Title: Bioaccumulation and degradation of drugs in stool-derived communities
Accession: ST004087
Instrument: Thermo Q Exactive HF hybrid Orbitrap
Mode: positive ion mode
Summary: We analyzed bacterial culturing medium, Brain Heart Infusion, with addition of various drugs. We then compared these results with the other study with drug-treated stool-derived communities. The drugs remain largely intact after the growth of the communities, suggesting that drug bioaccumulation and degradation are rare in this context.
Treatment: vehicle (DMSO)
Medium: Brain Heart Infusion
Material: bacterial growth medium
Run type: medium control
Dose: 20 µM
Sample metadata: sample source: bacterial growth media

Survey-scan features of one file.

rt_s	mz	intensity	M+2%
125	282.1925	1.2e6	-
125	239.0849	1.1e6	-
125	238.1187	9.5e5	-
125	270.2177	9.0e5	-
125	106.0866	8.8e5	-
125	415.2916	8.2e5	-
125	185.1285	7.8e5	-
125	154.1088	6.0e5	-
125	172.1081	5.8e5	-
125	273.1445	5.1e5	-
125	442.3110	4.8e5	-
125	157.0972	4.8e5	-
125	150.0662	4.4e5	-
125	288.1012	3.4e5	-
125	126.0915	3.4e5	-
125	636.3394	4.4e6	10
125	314.0918	3.6e6	-
125	273.1269	2.4e6	-
125	377.1456	2.2e6	-
125	319.1655	1.1e6	-
125	172.0969	1.1e6	-
125	143.1179	7.1e5	-
125	414.2235	6.6e5	-
125	532.3137	6.6e5	-
125	285.1554	5.2e5	-
125	708.4296	4.9e5	-
125	355.1868	4.2e5	-
125	385.2085	3.7e5	-
125	388.2920	1.2e6	-
125	337.2236	7.4e5	-
125	238.1076	3.7e5	-
125	459.2633	3.4e5	-
126	252.1820	1.0e6	-
126	199.1441	9.5e5	-
126	176.1282	9.4e5	-
126	147.0764	8.2e5	-
126	226.1547	4.7e5	-
126	643.3826	4.2e5	-
126	280.1658	4.1e5	-
126	215.0849	3.6e5	-
126	102.0553	3.5e5	-
126	241.1547	4.2e6	-
126	132.1132	4.0e6	-
126	269.0882	3.4e6	-
126	485.3449	2.7e6	-
126	159.1128	1.1e6	-
126	213.0873	9.2e5	-
126	215.1393	8.8e5	-
126	449.2738	8.6e5	-
126	218.1387	6.3e5	-
126	150.0584	5.8e5	-
126	154.0975	4.3e5	-
126	205.0971	3.8e5	-
127	230.1135	4.6e6	-
127	407.2389	2.7e6	-
127	564.3508	2.2e6	-
127	576.3500	1.0e6	-
127	256.2021	9.5e5	-
127	82.0535	7.5e5	-
127	207.1239	6.8e5	-
127	465.2475	5.8e5	-
127	293.2334	4.3e5	-
127	110.0715	2.3e6	-
127	503.1998	1.8e6	-
127	443.2503	1.3e6	-
127	271.1650	1.1e6	-
127	482.2980	5.6e5	-
127	134.1176	5.4e5	-
127	205.1085	5.3e5	-
127	217.1080	4.5e5	-
127	267.1339	4.4e5	-
127	245.1287	3.5e5	-
127	234.1056	3.5e5	-
128	231.1165	3.1e6	-
128	238.1915	2.7e6	-
128	562.3349	1.6e6	-
128	335.0438	1.4e6	-
128	234.1122	1.4e6	-
128	314.1789	1.1e6	-
128	150.0775	8.9e5	-
128	287.1712	8.7e5	-
128	431.2324	8.6e5	-
128	673.3193	8.0e5	-
128	350.2073	7.7e5	-
128	247.1290	7.6e5	-
128	386.2760	6.8e5	-
128	447.2603	6.8e5	-
128	695.4167	5.8e5	-
128	261.1447	5.5e5	-
128	387.2601	5.2e5	-
128	119.0898	4.2e5	-
128	305.1502	3.9e5	-
128	512.3445	3.9e5	-
128	169.0971	2.7e6	-
128	233.1033	6.1e5	-
128	69.7046	5.9e5	-
128	394.2335	4.1e5	-
128	79.0227	3.6e5	-
128	69.7058	3.3e5	-
128	304.1768	4.2e6	-
